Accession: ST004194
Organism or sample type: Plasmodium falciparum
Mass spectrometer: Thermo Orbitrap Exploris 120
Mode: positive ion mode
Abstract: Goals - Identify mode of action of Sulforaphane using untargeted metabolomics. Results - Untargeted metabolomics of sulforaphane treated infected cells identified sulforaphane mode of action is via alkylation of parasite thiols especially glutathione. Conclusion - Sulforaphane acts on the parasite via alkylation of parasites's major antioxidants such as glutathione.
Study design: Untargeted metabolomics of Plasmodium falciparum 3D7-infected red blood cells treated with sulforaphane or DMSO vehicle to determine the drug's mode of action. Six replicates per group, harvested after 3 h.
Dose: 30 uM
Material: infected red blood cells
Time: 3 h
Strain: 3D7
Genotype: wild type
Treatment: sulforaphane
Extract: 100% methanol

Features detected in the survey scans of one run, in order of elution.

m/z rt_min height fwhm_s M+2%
300.203 9.61 2.9e5 27 -
259.165 9.61 2.9e5 74 -
281.136 9.61 2.7e5 5 -
279.159 9.61 2.2e5 35 -
301.151 9.62 6.8e5 16 -
213.178 9.62 4.4e5 7 -
566.428 9.62 2.7e5 59 -
391.183 9.62 2.5e5 15 -
274.092 9.64 6.8e5 17 -
860.858 9.64 3.8e5 13 -
235.689 9.64 3.1e5 58 -
512.239 9.65 4.1e5 15 -
114.091 9.65 3.4e5 121 -
345.094 9.65 3.3e5 16 -
684.683 9.65 3.1e5 5 -
680.477 9.65 2.4e5 29 -
207.098 9.65 2.3e5 16 -
314.085 9.65 2.2e5 15 -
245.186 9.67 8.7e5 51 -
212.089 9.67 6.5e5 17 -
618.183 9.67 4.6e5 16 -
570.423 9.67 2.2e5 12 -
537.166 9.68 5.3e5 77 -
538.163 9.68 4.7e5 13 -
759.223 9.68 3.4e5 108 -
855.602 9.68 3.2e5 14 -
574.095 9.68 3.1e5 12 -
243.109 9.68 2.2e5 16 -
244.129 9.70 1.2e6 16 -
370.172 9.70 6.9e5 17 -
344.091 9.71 2.2e6 16 -
174.039 9.71 5.2e5 14 -
684.382 9.71 3.9e5 24 -
613.182 9.73 2.8e5 21 -
542.141 9.74 7.7e5 16 -
278.117 9.74 5.0e5 28 -
502.117 9.74 3.3e5 14 -
340.747 9.74 3.3e5 6 -
267.120 9.76 7.6e5 8 -
342.239 9.76 6.6e5 11 -
225.132 9.76 5.3e5 44 -
160.097 9.76 4.9e5 17 -
855.350 9.76 3.0e5 9 -
513.126 9.77 4.0e5 14 -
648.122 9.77 3.1e5 16 -
228.134 9.77 2.6e5 12 -
223.634 9.79 9.7e5 12 -
340.249 9.79 5.1e5 19 -
231.134 9.79 4.0e5 19 -
284.099 9.79 3.4e5 18 -
657.350 9.79 2.4e5 18 -
501.114 9.80 1.7e6 14 -
256.104 9.80 1.3e6 17 -
173.092 9.80 9.3e5 16 -
257.097 9.80 6.8e5 18 -
370.164 9.80 4.3e5 11 -
488.297 9.80 3.8e5 8 -
245.113 9.80 3.2e5 18 -
481.748 9.80 2.8e5 10 -
375.239 9.80 2.6e5 20 -
116.065 9.82 3.3e5 10 -
498.281 9.82 3.2e5 14 -
277.083 9.82 2.9e5 21 -
725.573 9.83 9.7e5 149 -
684.683 9.83 2.4e5 21 -
143.082 9.85 2.9e5 9 -
329.154 9.85 2.6e5 13 -
570.459 9.85 2.5e5 25 -
170.092 9.86 5.8e5 19 -
119.126 9.86 3.5e5 59 -
194.118 9.88 9.7e5 90 -
446.261 9.88 9.0e5 20 -
466.189 9.88 6.6e5 18 -
481.246 9.88 4.8e5 15 -
229.182 9.88 3.9e5 37 -
340.747 9.88 2.6e5 12 -
158.092 9.88 2.5e5 15 -
698.545 9.88 2.5e5 108 -
256.082 9.89 6.5e5 14 -
349.118 9.89 5.5e5 39 -
247.058 9.89 3.6e5 16 -
475.873 9.89 3.6e5 32 -
252.144 9.89 3.0e5 60 -
307.212 9.91 3.2e5 29 -
724.570 9.92 2.3e6 163 -
446.323 9.92 3.1e5 23 -
340.273 9.96 6.3e5 38 -
212.090 9.96 6.0e5 15 -
352.147 9.96 4.5e5 12 -
684.883 9.96 3.3e5 5 -
464.334 9.96 2.5e5 26 -
200.176 9.97 1.7e6 18 -
161.137 9.97 6.9e5 11 -
275.160 9.97 4.9e5 16 -
340.748 9.97 2.8e5 17 -
476.374 9.97 2.5e5 53 -
86.071 9.97 2.4e5 71 -
366.133 9.99 1.3e6 13 -
227.677 9.99 1.1e6 63 -
203.103 9.99 8.3e5 17 -
235.080 9.99 3.4e5 15 -
453.317 9.99 3.2e5 26 -
726.576 9.99 3.0e5 39 -
679.463 9.99 3.0e5 97 -
407.111 9.99 2.9e5 12 -
419.295 9.99 2.5e5 26 -
329.135 9.99 2.4e5 12 -
328.127 9.99 2.4e5 10 -
846.384 10.00 3.8e5 11 -
161.092 10.00 3.6e5 42 -
684.582 10.02 4.3e5 15 -
428.276 10.02 4.2e5 31 -
414.191 10.02 2.9e5 13 -
453.376 10.02 2.5e5 25 -
538.218 10.03 1.4e6 12 -
100.112 10.03 7.5e5 81 -
276.728 10.03 6.4e5 32 -
303.166 10.03 5.9e5 14 -
423.209 10.03 5.3e5 11 -
227.169 10.03 3.6e5 41 -
234.108 10.03 3.5e5 15 -
633.180 10.03 3.0e5 54 -
300.195 10.03 2.7e5 11 -
72.081 10.05 1.8e6 10 -
276.196 10.05 1.3e6 111 -
250.051 10.05 1.1e6 23 -
378.151 10.05 7.6e5 12 -
400.133 10.05 4.2e5 13 -
717.468 10.05 3.2e5 23 -
314.220 10.05 2.7e5 16 -
192.138 10.05 2.2e5 37 -
702.497 10.06 2.2e6 57 -
340.273 10.06 6.5e5 24 -
497.337 10.06 4.6e5 69 -
340.277 10.06 3.1e5 5 -
361.208 10.06 2.5e5 14 -
395.215 10.08 7.2e5 27 -
290.135 10.08 4.5e5 15 -
666.134 10.08 3.5e5 10 -
414.162 10.08 2.4e5 10 -
165.055 10.09 1.4e6 16 -
144.102 10.09 6.7e5 14 -
781.223 10.09 4.4e5 14 -
279.159 10.09 2.7e5 63 -
541.161 10.09 2.4e5 48 -
797.251 10.11 7.5e5 11 -
265.085 10.11 2.3e5 17 -
406.132 10.12 7.7e5 10 -
330.073 10.12 6.5e5 29 -
360.140 10.12 3.7e5 16 -
617.220 10.12 2.8e5 7 -
100.039 10.12 2.3e5 15 -
457.269 10.14 7.0e5 13 -
270.120 10.14 4.5e5 16 -
188.035 10.14 3.8e5 8 -
274.187 10.14 3.3e5 12 -
123.044 10.14 2.2e5 12 -
340.246 10.15 6.1e5 51 -
393.169 10.15 3.8e5 16 -
235.634 10.15 3.6e5 14 -
462.276 10.17 8.1e5 14 -
136.076 10.17 6.8e5 15 -
274.092 10.17 6.0e5 15 -
227.168 10.17 3.5e5 22 -
314.085 10.17 3.0e5 10 -
333.169 10.17 2.7e5 31 -
429.208 10.17 2.6e5 9 -
565.225 10.17 2.5e5 7 -
470.261 10.17 2.4e5 14 -
348.257 10.19 3.4e5 69 -
212.088 10.20 8.1e5 31 -
340.248 10.20 5.3e5 8 -
518.246 10.20 3.3e5 16 -
149.027 10.20 2.4e5 16 -
341.764 10.22 1.3e6 115 -
430.722 10.22 1.1e6 14 -
536.266 10.22 4.0e5 12 -
148.043 10.22 2.4e5 11 -
300.159 10.22 2.2e5 22 -
377.141 10.23 1.0e6 10 -
384.150 10.23 6.0e5 13 -
632.289 10.23 5.0e5 12 -
175.108 10.23 4.5e5 16 -
301.179 10.23 2.5e5 27 -
680.013 10.23 2.4e5 71 -
679.550 10.25 5.1e5 79 -
133.133 10.26 6.2e5 93 -
247.129 10.26 5.2e5 17 -
686.347 10.26 4.6e5 15 -
684.684 10.26 3.3e5 5 -
124.087 10.26 2.6e5 123 -
809.589 10.26 2.5e5 10 -
695.134 10.26 2.3e5 8 -
193.134 10.26 2.3e5 69 -
815.701 10.28 1.9e6 28 -
762.594 10.28 9.3e5 26 -
73.903 10.28 7.7e5 4 -
637.136 10.28 6.9e5 15 -
349.767 10.28 6.7e5 43 -
383.218 10.28 5.3e5 121 -
313.114 10.28 5.0e5 13 -
790.623 10.28 4.8e5 28 -
350.075 10.28 3.6e5 16 -
775.605 10.28 3.6e5 24 -
361.118 10.28 3.3e5 12 -
370.053 10.28 3.1e5 13 -
435.332 10.28 2.3e5 6 -
736.577 10.28 2.3e5 23 -
286.213 10.28 2.2e5 23 -
431.223 10.29 5.4e5 15 -
136.062 10.29 5.3e5 6 -
103.123 10.29 3.6e5 67 -
788.672 10.29 3.3e5 26 -
811.669 10.29 3.3e5 24 -
733.557 10.29 2.5e5 43 -
760.871 10.29 2.4e5 9 -
300.265 10.29 2.3e5 45 -
213.087 10.29 2.3e5 14 -
349.067 10.31 3.9e5 11 -
360.224 10.32 1.3e6 18 -
214.099 10.32 1.2e6 21 -
213.095 10.32 1.1e6 33 -
231.097 10.32 8.9e5 39 -
143.045 10.32 6.2e5 16 -
426.048 10.32 6.0e5 13 -
664.068 10.32 3.4e5 16 -
162.076 10.32 3.0e5 23 -
189.123 10.32 2.7e5 18 -
544.073 10.32 2.2e5 5 -
758.570 10.34 1.2e6 28 -
1011.180 10.34 1.0e6 13 -
524.058 10.34 8.8e5 17 -
703.575 10.34 7.6e5 24 -
242.629 10.34 5.7e5 10 -
760.538 10.34 3.8e5 22 -
285.743 10.34 3.1e5 23 -
664.164 10.34 2.9e5 13 -
635.157 10.34 2.3e5 12 -
73.903 10.35 1.1e6 5 -
345.078 10.35 1.0e6 14 -
212.104 10.35 8.8e5 23 -
291.499 10.35 7.3e5 19 -
136.062 10.35 7.1e5 5 -
732.554 10.35 5.5e5 26 -
664.146 10.35 4.9e5 17 -
84.510 10.35 3.5e5 26 -
848.637 10.35 2.9e5 12 -
212.088 10.37 1.4e6 26 -
212.100 10.37 1.1e6 22 -
760.645 10.37 4.1e5 18 -
763.604 10.37 3.8e5 26 -
817.707 10.37 3.1e5 26 -
1014.648 10.37 2.8e5 13 -
769.661 10.37 2.5e5 18 -
239.139 10.38 1.9e6 17 -
1006.661 10.38 9.1e5 15 -
353.075 10.38 4.6e5 19 -
675.101 10.38 3.9e5 12 -
810.600 10.38 3.1e5 43 -
332.147 10.38 2.7e5 11 -
995.671 10.40 1.3e6 13 -
787.669 10.40 6.7e5 27 -
668.110 10.40 6.5e5 5 -
784.585 10.40 5.6e5 25 -
439.211 10.40 2.6e5 42 -
212.108 10.40 2.6e5 31 -
335.064 10.41 3.6e5 13 -
198.124 10.43 2.0e6 15 -
774.601 10.43 6.0e5 26 -
136.062 10.43 5.4e5 8 -
704.579 10.43 2.6e5 32 -
428.037 10.44 1.9e6 17 -
81.045 10.44 1.3e6 161 -
814.688 10.44 1.2e6 28 -
234.097 10.44 3.3e5 12 -
687.102 10.44 3.2e5 12 -
195.123 10.44 3.1e5 112 -
198.149 10.44 3.0e5 39 -
424.187 10.44 2.7e5 17 -
531.277 10.44 2.6e5 13 -
783.573 10.44 2.3e5 48 -
400.219 10.44 2.3e5 12 -
88.076 10.46 1.2e6 154 -
735.573 10.46 9.3e5 26 -
342.166 10.46 6.8e5 39 -
213.092 10.46 4.4e5 19 -
542.791 10.46 2.7e5 5 -
262.051 10.46 2.4e5 22 -
875.205 10.47 1.1e6 24 -
684.482 10.47 5.0e5 8 -
375.199 10.47 2.4e5 16 -
212.105 10.49 3.8e5 14 -
323.666 10.49 2.4e5 7 -
433.310 10.50 2.6e5 82 -
266.142 10.52 1.5e6 14 -
381.146 10.52 1.3e6 11 -
686.099 10.52 9.6e5 26 -
250.047 10.52 9.3e5 14 -
149.128 10.52 6.7e5 30 -
248.035 10.52 4.9e5 12 -
453.315 10.52 3.7e5 8 -
724.083 10.52 3.5e5 24 -
227.170 10.52 2.7e5 6 -
855.477 10.52 2.4e5 7 -
780.650 10.52 2.4e5 14 -
149.023 10.52 2.2e5 12 -
900.173 10.52 2.2e5 6 -
185.128 10.52 2.2e5 20 -
432.220 10.53 2.3e6 13 -
124.059 10.53 6.0e5 23 -
323.164 10.53 5.5e5 12 -
228.173 10.53 3.7e5 116 -
684.682 10.53 3.4e5 13 -
911.163 10.53 3.0e5 7 -
301.179 10.53 3.0e5 22 -
701.339 10.53 2.7e5 13 -
423.183 10.55 1.4e6 33 -
340.249 10.55 4.2e5 19 -
542.289 10.55 4.1e5 16 -
242.115 10.55 3.3e5 9 -
679.481 10.55 3.1e5 26 -
247.140 10.57 1.5e6 14 -
444.201 10.57 1.0e6 12 -
629.326 10.57 6.0e5 13 -
257.153 10.57 5.6e5 23 -
586.312 10.57 4.8e5 12 -
315.159 10.57 3.9e5 15 -
362.077 10.57 2.9e5 15 -
214.119 10.58 1.1e6 12 -
112.050 10.58 6.7e5 12 -
475.873 10.58 4.0e5 21 -
300.197 10.58 3.7e5 26 -
412.797 10.58 3.1e5 33 -
382.201 10.58 2.2e5 38 -
710.310 10.60 3.8e5 16 -
333.169 10.60 3.3e5 17 -
855.601 10.60 2.6e5 11 -
86.071 10.60 2.4e5 27 -
344.066 10.61 2.1e6 10 -
74.096 10.61 1.4e6 94 -
230.079 10.61 1.0e6 15 -
413.289 10.61 9.1e5 119 -
495.102 10.61 5.9e5 10 -
760.424 10.61 5.1e5 31 -
425.207 10.61 3.4e5 10 -
326.182 10.63 6.4e5 12 -
104.107 10.63 4.8e5 20 -
432.155 10.63 3.8e5 13 -
456.209 10.63 3.5e5 26 -
188.128 10.63 3.5e5 14 -
227.168 10.63 3.4e5 19 -
340.277 10.63 2.9e5 25 -
971.200 10.63 2.3e5 9 -
439.194 10.63 2.2e5 18 -
309.129 10.64 5.7e5 26 -
445.165 10.64 4.6e5 12 -
428.276 10.64 3.9e5 15 -
258.101 10.64 3.2e5 6 -
300.159 10.64 2.9e5 18 -
425.045 10.66 1.2e6 17 -
614.181 10.66 3.7e5 33 -
340.273 10.67 7.2e5 37 -
227.183 10.67 4.6e5 37 -
510.173 10.67 2.9e5 8 -
210.089 10.67 2.7e5 13 -
269.075 10.67 2.3e5 8 -
171.113 10.69 2.2e6 49 -
166.089 10.69 2.1e6 90 -
247.092 10.69 1.7e6 12 -
347.193 10.69 1.5e6 12 -
338.182 10.69 1.0e6 13 -
158.165 10.69 9.8e5 39 -
191.103 10.69 8.5e5 14 -
469.198 10.69 6.9e5 10 -
72.044 10.69 6.5e5 36 -
145.097 10.69 4.9e5 34 -
292.150 10.69 4.8e5 13 -
855.349 10.69 3.4e5 8 -
157.170 10.69 3.1e5 33 -
405.209 10.69 2.7e5 15 -
480.162 10.69 2.3e5 8 -
250.051 10.70 8.5e5 20 -
336.087 10.70 7.1e5 13 -
760.312 10.70 5.1e5 4 -
213.178 10.70 3.6e5 39 -
235.689 10.70 3.5e5 24 -
419.295 10.70 2.7e5 26 -
476.374 10.70 2.2e5 26 -
89.071 10.72 1.4e6 24 -
280.092 10.72 1.3e6 9 -
395.215 10.72 6.9e5 23 -
322.161 10.72 4.9e5 11 -
299.085 10.72 4.5e5 9 -
310.075 10.72 2.8e5 22 -
259.202 10.72 2.6e5 31 -
277.103 10.73 1.8e6 13 -
219.134 10.73 5.1e5 15 -
566.428 10.73 2.6e5 32 -
252.144 10.73 2.5e5 37 -
432.307 10.75 1.1e6 117 -
